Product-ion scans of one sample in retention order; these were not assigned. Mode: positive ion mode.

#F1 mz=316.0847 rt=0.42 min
107.0504	9
137.0065	10
149.0016	3
149.0599	4
152.0701	10
153.0531	9
165.0004	38
166.0052	7
166.9973	4
177.0533	9
181.0737	4
193.0696	4
194.0023	35
195.0031	4
197.0247	7
209.0260	100
210.0248	9
211.0296	6

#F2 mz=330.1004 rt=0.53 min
120.0784	4
151.0208	8
162.0143	11
162.0686	3
167.0710	6
176.0459	4
179.0161	15
180.0197	4
190.0075	5
191.0693	7
192.0715	4
208.0180	16
211.0427	3
223.0428	100
224.0428	12
225.0409	4
264.1237	4

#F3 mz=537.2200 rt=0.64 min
99.0549	3
107.0488	37
124.0756	15
145.0605	16
146.0439	35
163.0706	33
205.0979	12
251.1012	12
252.0859	10
269.1127	100
270.1166	15

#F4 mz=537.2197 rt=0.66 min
107.0491	34
108.0518	4
124.0752	17
145.0603	15
146.0441	28
163.0707	32
205.0978	13
251.1016	11
252.0867	13
269.1127	100
270.1156	14

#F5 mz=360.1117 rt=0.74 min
121.0653	6
153.0528	7
153.0912	8
165.0916	12
168.0742	12
175.0737	5
176.0819	5
181.0862	93
182.0877	10
191.0716	9
193.0847	23
195.1003	32
196.1069	31
206.0931	8
207.1001	10
209.0803	8
224.1036	100
225.1075	10

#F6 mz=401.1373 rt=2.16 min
161.0614	3
163.0730	4
175.0754	41
176.0815	45
177.0893	10
191.0695	100
192.0753	15
192.1025	9
205.0864	9
206.0931	95
207.1007	85
208.1017	15
222.1119	55
223.1152	8
237.0579	19
265.1313	59
266.1337	8

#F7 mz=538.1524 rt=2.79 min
358.0877	4
376.0999	100
377.1054	22
378.1051	3
538.1525	23

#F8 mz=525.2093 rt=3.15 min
127.0384	3
138.0887	7
156.1030	7
162.0540	100
163.0579	15
190.0489	45
191.0524	6
208.0611	29
334.0920	8
352.1020	5

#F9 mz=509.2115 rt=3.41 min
127.0372	5
138.0907	16
146.0590	100
147.0634	10
156.1031	14
174.0544	49
175.0566	8
192.0647	40
300.0867	3
318.0977	7
336.1075	3

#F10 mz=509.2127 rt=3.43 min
127.0391	6
138.0910	14
146.0595	100
147.0613	10
156.1005	8
174.0549	42
175.0572	4
192.0653	25
193.0690	4
300.0829	4
318.0969	7

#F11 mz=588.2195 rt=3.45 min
107.0492	22
109.0272	5
130.0493	24
146.0593	100
147.0747	30
174.0543	49
175.0576	6
192.0646	27
207.1124	4
236.0902	3
246.0740	5
253.1176	50
254.1201	7
300.0869	5
318.0967	8
336.1086	5
588.2174	11

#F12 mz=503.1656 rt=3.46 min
162.0544	100
163.0582	12
190.0499	21
208.0606	12

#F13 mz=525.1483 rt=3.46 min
230.0438	3
318.0952	1
374.0858	12
375.0872	2
525.1490	100

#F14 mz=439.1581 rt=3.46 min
437.2339	17
439.1562	100

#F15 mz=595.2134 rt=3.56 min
107.0492	19
130.0500	12
147.0747	17
163.0403	3
181.0487	100
182.0511	10
199.0607	6
253.1175	23
325.0931	8
326.0918	4
343.0947	7
595.2146	4

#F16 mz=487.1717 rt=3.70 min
146.0595	100
147.0631	11
174.0543	22
192.0648	8

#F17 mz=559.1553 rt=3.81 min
109.0274	4
162.0548	100
163.0565	8
181.0500	5
190.0473	19
191.0516	4
208.0591	14

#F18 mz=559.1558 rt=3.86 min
109.0284	3
162.0543	100
163.0582	9
190.0496	31
208.0601	17
334.0940	3

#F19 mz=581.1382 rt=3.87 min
107.0484	5
123.0414	5
130.0474	4
139.0366	6
147.0426	5
163.0376	4
165.0539	24
229.0483	6
253.1179	6
317.1036	18
374.0828	11
581.1381	100

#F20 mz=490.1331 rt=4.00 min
121.0308	3
146.0590	100
147.0621	9
174.0540	17
175.0570	3
192.0653	13
300.0843	4
487.2165	12

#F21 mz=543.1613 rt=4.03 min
146.0595	100
147.0631	9
162.0550	13
174.0548	37
190.0484	3
192.0638	13
208.0622	5
300.0892	3

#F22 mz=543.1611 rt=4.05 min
107.0465	3
123.0431	4
131.0491	8
146.0592	100
147.0629	9
162.0531	15
165.0541	3
174.0549	30
175.0574	4
181.0503	3
190.0512	6
192.0647	15
208.0602	4
253.1164	4

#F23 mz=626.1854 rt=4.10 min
540.0038	3
541.0087	11
559.0203	3
622.0287	9
623.0319	100
624.0343	21

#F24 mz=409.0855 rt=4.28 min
107.0483	6
108.0500	6
123.0431	19
127.0374	7
139.0394	14
147.0419	12
171.0680	10
181.0497	100
197.0122	6
231.0689	8
233.0286	9
242.0318	7
273.0313	7
291.0357	14
313.0302	8
329.0297	6
331.0444	6
341.0305	7

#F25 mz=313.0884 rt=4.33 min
92.0499	3
108.0438	22
109.0474	4
127.0523	6
141.0538	3
154.0638	6
156.0112	26
156.0758	100
157.0156	3
157.0780	5
159.0668	5
173.0583	6
218.0213	9
230.0829	3
245.1043	9
311.0808	10
313.0860	3

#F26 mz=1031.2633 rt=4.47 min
123.0434	56
127.0387	35
181.0488	43
231.0644	95
245.0442	58
247.0595	40
273.0753	100
275.0542	73
287.0542	46
289.0706	60
301.0704	46
381.0960	35
393.0963	44
407.0756	79
409.0921	82
425.0878	36
437.0877	45
561.1404	41

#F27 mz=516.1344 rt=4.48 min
107.0487	17
123.0431	22
127.0414	5
139.0370	15
147.0435	8
151.0332	6
163.0355	9
171.0644	6
181.0493	100
182.0538	10
231.0652	8
245.0840	6
273.0762	5
283.0597	5
287.0520	12
309.0390	7
393.0587	8
405.0607	13

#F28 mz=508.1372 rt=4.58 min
107.0491	27
119.0474	8
123.0433	12
139.0413	5
147.0446	18
181.0489	100
182.0527	11
189.0541	4
231.0640	22
245.0450	5
255.0621	6
256.0540	6
267.0630	4
273.0756	5
287.0527	11
393.0603	4
405.0627	10
435.0683	4

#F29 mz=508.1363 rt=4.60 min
107.0489	27
119.0497	7
123.0444	16
147.0440	18
151.0391	8
171.0645	9
179.0356	7
181.0478	100
182.0515	14
231.0637	28
245.0397	12
255.0644	12
285.0779	7
287.0545	14
391.0795	7
405.0596	9
417.0552	7
435.0736	6

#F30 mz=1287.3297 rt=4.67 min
123.0441	24
147.0431	19
231.0648	65
255.0646	19
273.0756	100
285.0750	21
377.1005	15
391.0807	46
393.0966	27
409.0946	41
411.1107	15
419.1135	16
421.0922	36
527.1311	24
545.1454	56
546.1459	19
743.1971	46
744.2004	20

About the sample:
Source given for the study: food metagenome
MS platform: maXis
Sample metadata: method: dilution 5x; material: buckwheat uncooked
Project: GFOP - subsets - Qemistree
